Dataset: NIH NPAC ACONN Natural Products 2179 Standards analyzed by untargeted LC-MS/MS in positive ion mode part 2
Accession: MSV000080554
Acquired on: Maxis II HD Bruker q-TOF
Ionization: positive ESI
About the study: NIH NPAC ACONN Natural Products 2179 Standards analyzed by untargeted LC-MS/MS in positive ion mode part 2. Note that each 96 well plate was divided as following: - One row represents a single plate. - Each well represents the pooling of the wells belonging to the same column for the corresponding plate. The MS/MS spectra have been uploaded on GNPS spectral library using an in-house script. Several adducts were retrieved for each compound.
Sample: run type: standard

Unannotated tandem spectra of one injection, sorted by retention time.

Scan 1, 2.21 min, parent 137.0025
     Ion m/z    Abundance
     69.9804           16
     74.9734           16
     76.9981          130
     77.9078           36
     77.9884          161
     78.0107           19
     78.9781           26
     78.9949           17
     86.0032          344
     86.9688           27
     86.9932          871
     87.0469           17
     87.9256           56
     87.9953          148
     95.0088          999
     95.9987          577
     97.0033          166
     99.0644           28
    100.0005           27
    100.9375           19
    100.9761           37
    104.0135          476
    108.0105           29
    108.9578           20
    109.9972           24
    116.0058           61
    125.0111           38

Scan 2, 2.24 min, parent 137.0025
     Ion m/z    Abundance
     70.9521           26
     72.9356           30
     76.9966           74
     77.0506           26
     77.9878          483
     78.0173           26
     78.9920           30
     80.0258           31
     86.0035          260
     86.9932          999
     87.9279           79
     87.9983           88
     88.0959           22
     89.9379           28
     95.0088          589
     95.9782           51
     95.9990          692
     97.0073           44
     97.9980           41
     99.0053           81
     99.9921           62
    100.9806           50
    104.0143          526
    105.0122           33
    107.9869           30
    116.0060          147
    116.9106           29
    116.9925           38
    117.9907           34
    118.9934           46
    119.9201           69
    125.0096           64

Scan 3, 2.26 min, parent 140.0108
     Ion m/z    Abundance
     78.9986          287
     79.0199           71
     80.0232           80
     80.9898          248
     88.9923          267
     90.9882           95
     93.9793          266
     95.9953           93
     97.0070          806
     97.9994          133
     99.0030          999
    101.9806          102
    107.0028          200
    108.9963          137
    109.9422           85
    111.0233           82
    111.9960          113
    117.0141          191
    118.0200          193
    118.9950           80
    119.0161          288
    120.0319          127
    124.9646          537
    125.0006           45
    126.9390          133
    127.9532          119
    136.9318           84

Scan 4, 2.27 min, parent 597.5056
     Ion m/z    Abundance
    110.1020           62
    136.9756           73
    137.9252           58
    154.9863           65
    168.0485           42
    168.9837           40
    187.1524           31
    247.9433           43
    321.9366           58
    341.9359           39
    395.4874           94
    404.4932           32
    409.4275           50
    433.9539           40
    442.4857          130
    451.4930          140
    472.4925           60
    480.4874           41
    485.3268           65
    498.5031           68
    507.5025           96
    508.0039           37
    519.5002          144
    519.6935           38
    519.9910           40
    525.7325           47
    528.4985          999
    528.7433           35
    528.9969          105
    529.5013          110
    529.9916           38
    537.5002          170
    538.5095           37
    545.9598           36
    560.1942           36
    565.9752           93

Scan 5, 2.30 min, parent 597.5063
     Ion m/z    Abundance
    116.0055           26
    136.9733           41
    154.9830           40
    155.0615           25
    170.9579           92
    172.9934           54
    185.8981           32
    186.9891           60
    193.0387           21
    243.1543           25
    247.2353           42
    247.9277           40
    250.9064           32
    283.9665           24
    339.0223           23
    395.4829           52
    406.4428           26
    433.4917           30
    451.5058           55
    467.7564           30
    472.4879           47
    482.9975           35
    498.4960           99
    498.7560           25
    507.4962           44
    508.0069           33
    519.4875          170
    528.4958          999
    528.7018           37
    529.0005          192
    529.4987           79
    536.9825           47
    537.4975          119
    540.3267           28
    545.4964           22
    565.9595           65

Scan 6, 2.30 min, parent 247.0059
     Ion m/z    Abundance
     76.9938           30
     87.9071           33
     90.9020          224
     97.0060           57
     99.0085           54
    108.9146          143
    108.9838           30
    109.9760           67
    125.0012          330
    126.9264           91
    139.0006           35
    140.9972          268
    142.0103           31
    142.9747           27
    143.0121          452
    143.9833          337
    144.0159           28
    144.9702           30
    152.9912           33
    153.8941          454
    153.9684           40
    154.0598           41
    159.0080          986
    161.9922           32
    164.9973           28
    168.9172          596
    168.9906          393
    171.9033          531
    171.9811           46
    186.9282          999
    187.0014          925
    188.9259           62
    189.9146          267
    194.9907           36
    204.9396           59
    209.9401           30

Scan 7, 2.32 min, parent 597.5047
     Ion m/z    Abundance
     95.0112          102
    117.0687           26
    119.9560           31
    136.9760          123
    150.9605           29
    154.9838           70
    170.9592           50
    172.9971           39
    247.9384           32
    266.9272           34
    303.0558           31
    321.9293           69
    344.0191           30
    357.9917           30
    395.4843           75
    404.9261           26
    432.7854           45
    451.9773           28
    453.9456           44
    459.0505           31
    480.4763           39
    507.5039           36
    519.2808           28
    519.4979          221
    519.9998           26
    528.4980          999
    528.6846           55
    529.0007          161
    537.5015          102
    537.9978           58
    539.0104           32
    545.9559           38
    565.9609           57
    566.0053           32
    566.9567           45
    574.0357           40

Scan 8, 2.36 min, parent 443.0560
     Ion m/z    Abundance
    143.8678           48
    152.9903           91
    154.9866           40
    179.0782           41
    195.0716           54
    197.0390           64
    197.0877           86
    198.0819           41
    199.0254           60
    207.0713           60
    211.0674           70
    213.0803          209
    215.0610          121
    215.0872          126
    217.0405           44
    225.0770          157
    227.0717           59
    231.0953          107
    243.0913          751
    245.0714           54
    254.0751           40
    261.1017          968
    262.1028           66
    285.0822           81
    300.9462           38
    303.0954          491
    304.1019           88
    321.1059          198
    323.0491          348
    324.0660           64
    341.0581          247
    365.0402          229
    366.1319           45
    383.0505          999
    384.0517           70
    401.0582          110

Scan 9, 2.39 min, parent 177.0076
     Ion m/z    Abundance
     69.9871           12
     76.9982           67
     77.9877           19
     79.0193           14
     86.0036          255
     86.9940          162
     87.9943           72
     88.9910           13
     91.0529           21
     94.8740           13
     95.0091          999
     96.0045          250
     97.0036           58
     99.0076           24
     99.9885           16
    104.0146          385
    105.0144           80
    106.0117           18
    107.0033           39
    108.0093           13
    108.9959           51
    116.0059          190
    117.0033          110
    118.0012           94
    119.0019           21
    119.9847           13
    125.0097          114
    126.0086           89
    137.0030           22
    146.0081           65
    147.0053           43
    156.9774           21

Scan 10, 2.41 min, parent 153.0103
     Ion m/z    Abundance
     70.9532           64
     74.9303           50
     78.9509           60
     78.9950          348
     79.0197           66
     83.9900           61
     88.9920           25
     90.9796           55
     97.0070          999
    102.9146           30
    104.9951          233
    105.9999           33
    108.9889          122
    109.0149           40
    110.0038           62
    110.0196           61
    114.9887           29
    115.0195          150
    118.0169          167
    119.0136           46
    122.9665           56
    123.0069          384
    124.9758           48
    125.9554           47
    132.0177           49
    138.0082           34
    138.9564          127
    138.9996           35
    140.9812          279
    141.0135           80
    143.0018          119
    143.9704           55
    148.9846           20

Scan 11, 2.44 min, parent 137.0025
     Ion m/z    Abundance
     76.9979           32
     77.9884          338
     78.0135           22
     79.0231           28
     84.9539           32
     86.0038          300
     86.9416           41
     86.9920          895
     87.1248           31
     87.9122           27
     87.9941           33
     89.0231           20
     95.0092          999
     95.9991          950
     97.9957           42
    100.9316           65
    102.9521           48
    104.0134          477
    108.0121           82
    111.0032           40
    113.0173           35
    116.0069          311
    116.9934           42
    117.9636           25
    118.9486           40
    120.9820           26
    125.0123           29

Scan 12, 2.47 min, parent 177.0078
     Ion m/z    Abundance
     76.9974           64
     77.9929           44
     78.9912           74
     86.0030          420
     86.9946          238
     87.9964          152
     91.0558           66
     94.9825           68
     95.0089          999
     95.0559           30
     96.0070          493
     97.0052          174
     98.0030           39
    100.0414           26
    104.0141          526
    105.0123           87
    107.0955           30
    108.9939           57
    109.9902           24
    116.0053          416
    117.0032          403
    118.0033           64
    118.9977           34
    119.9911           43
    120.9683           31
    125.0120          158
    126.0088          126
    137.9983           35
    146.0065           81
    147.0057          105
    156.9829           47
